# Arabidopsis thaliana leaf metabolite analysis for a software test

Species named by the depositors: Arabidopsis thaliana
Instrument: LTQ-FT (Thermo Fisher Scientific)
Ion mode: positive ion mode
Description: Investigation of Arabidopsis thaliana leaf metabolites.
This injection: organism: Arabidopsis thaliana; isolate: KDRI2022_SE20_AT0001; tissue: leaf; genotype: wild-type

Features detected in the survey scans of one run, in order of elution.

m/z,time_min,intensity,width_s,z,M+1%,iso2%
1002.603,45.98,3.3e4,16,-,-,-
836.498,45.98,3.2e4,14,1,65,-
841.454,46.00,4.0e4,13,1,37,21
819.491,46.00,2.7e4,16,-,-,-
836.468,46.00,1.8e4,11,-,-,-
377.042,46.03,2.7e4,92,-,-,-
810.530,46.03,2.2e4,21,1,52,-
357.703,46.09,1.5e4,14,-,-,-
715.389,46.13,9.2e4,12,1,37,-
693.408,46.13,6.5e4,12,1,40,-
675.412,46.13,4.6e4,12,1,52,-
531.369,46.13,4.3e4,12,1,36,-
266.233,46.13,3.6e4,68,-,-,-
1402.863,46.13,2.4e4,8,1,84,-
731.378,46.13,2.2e4,10,-,-,-
338.342,46.13,2.1e4,35,-,-,-
376.028,46.13,1.7e4,179,-,-,-
355.225,46.13,1.4e4,10,-,-,-
699.409,46.13,1.4e4,8,-,-,-
1301.699,46.13,1.4e4,10,1,86,-
675.398,46.13,1.3e4,10,-,-,-
879.505,46.16,1.2e4,13,-,-,-
840.549,46.23,2.6e4,13,1,45,-
469.354,46.26,1.4e4,31,-,-,-
378.040,46.26,1.3e4,74,-,-,-
857.485,46.30,8.5e4,14,1,47,12
852.529,46.30,8.1e4,13,1,46,12
835.522,46.30,7.3e4,13,1,49,14
540.613,46.30,2.0e4,14,-,-,-
835.503,46.30,1.8e4,13,-,-,-
673.468,46.30,1.4e4,13,-,-,-
782.571,46.34,3.5e4,143,-,-,-
894.544,46.34,2.4e4,12,1,44,-
379.039,46.34,2.2e4,57,-,-,-
796.521,46.37,7.0e4,12,1,52,14
801.477,46.37,4.4e4,22,1,50,-
779.495,46.37,2.6e4,10,-,-,-
873.499,46.37,1.3e4,14,-,-,-
235.176,46.44,2.9e4,24,-,-,-
797.446,46.44,2.5e4,24,-,-,-
378.025,46.44,1.4e4,56,-,-,-
877.531,46.47,3.7e4,23,-,-,-
877.511,46.47,1.5e4,13,-,-,-
872.575,46.47,1.5e4,11,-,-,-
1034.627,46.47,1.5e4,11,1,40,-
991.562,46.50,6.5e4,11,1,49,13
878.542,46.50,4.8e4,17,1,43,17
986.582,46.50,4.0e4,13,1,44,-
883.499,46.50,3.6e4,15,1,46,-
986.539,46.50,2.5e4,11,1,45,-
883.464,46.50,2.2e4,13,1,41,-
980.617,46.50,1.8e4,13,1,61,-
984.592,46.50,1.5e4,11,-,-,-
469.354,46.50,1.5e4,27,1,50,-
991.537,46.50,1.5e4,11,1,68,-
653.403,46.53,3.4e4,11,1,40,-
861.537,46.53,3.4e4,15,1,58,-
996.613,46.53,2.6e4,13,1,61,-
878.510,46.53,2.2e4,13,1,60,-
969.581,46.53,2.0e4,11,-,-,-
843.488,46.53,2.0e4,32,1,57,-
838.533,46.56,4.6e4,14,1,44,-
798.538,46.56,4.1e4,10,1,35,-
781.511,46.56,2.7e4,12,1,53,-
1014.603,46.56,2.5e4,12,1,60,-
783.574,46.56,1.6e4,117,-,-,-
861.519,46.56,1.3e4,13,-,-,-
972.592,46.59,3.2e4,12,1,42,-
412.740,46.63,3.6e4,16,2,39,-
803.477,46.63,3.5e4,12,1,41,-
841.451,46.63,2.4e4,17,1,51,-
412.726,46.63,1.5e4,14,2,73,-
412.745,46.63,1.4e4,14,-,-,-
821.547,46.66,1.7e4,17,-,-,-
271.188,46.69,1.6e4,55,-,-,-
236.184,46.73,4.5e4,8,-,-,-
817.472,46.73,4.2e4,14,1,43,-
812.498,46.73,2.3e4,18,1,54,-
875.515,46.76,4.1e4,12,1,55,-
307.227,46.76,2.0e4,10,-,-,-
870.560,46.79,6.4e4,12,1,50,13
754.475,46.79,5.1e4,12,1,40,-
894.545,46.79,2.9e4,16,1,48,-
759.430,46.79,2.5e4,12,-,-,-
870.539,46.79,2.1e4,12,1,27,-
875.495,46.79,1.2e4,8,-,-,-
428.750,46.82,2.3e4,20,-,-,-
428.747,46.82,1.5e4,16,-,-,-
673.469,46.89,1.0e5,12,1,42,-
710.449,46.89,9.1e4,12,1,36,-
426.276,46.89,6.7e4,12,2,51,-
693.423,46.89,5.4e4,12,1,36,-
641.443,46.89,4.8e4,12,1,33,-
873.478,46.89,4.4e4,16,1,47,-
852.463,46.89,4.3e4,10,1,43,-
852.591,46.89,3.8e4,12,1,58,-
715.404,46.89,3.4e4,16,1,40,-
428.753,46.89,3.2e4,14,2,60,-
426.252,46.89,2.7e4,10,2,48,-
817.512,46.89,2.0e4,12,1,48,-
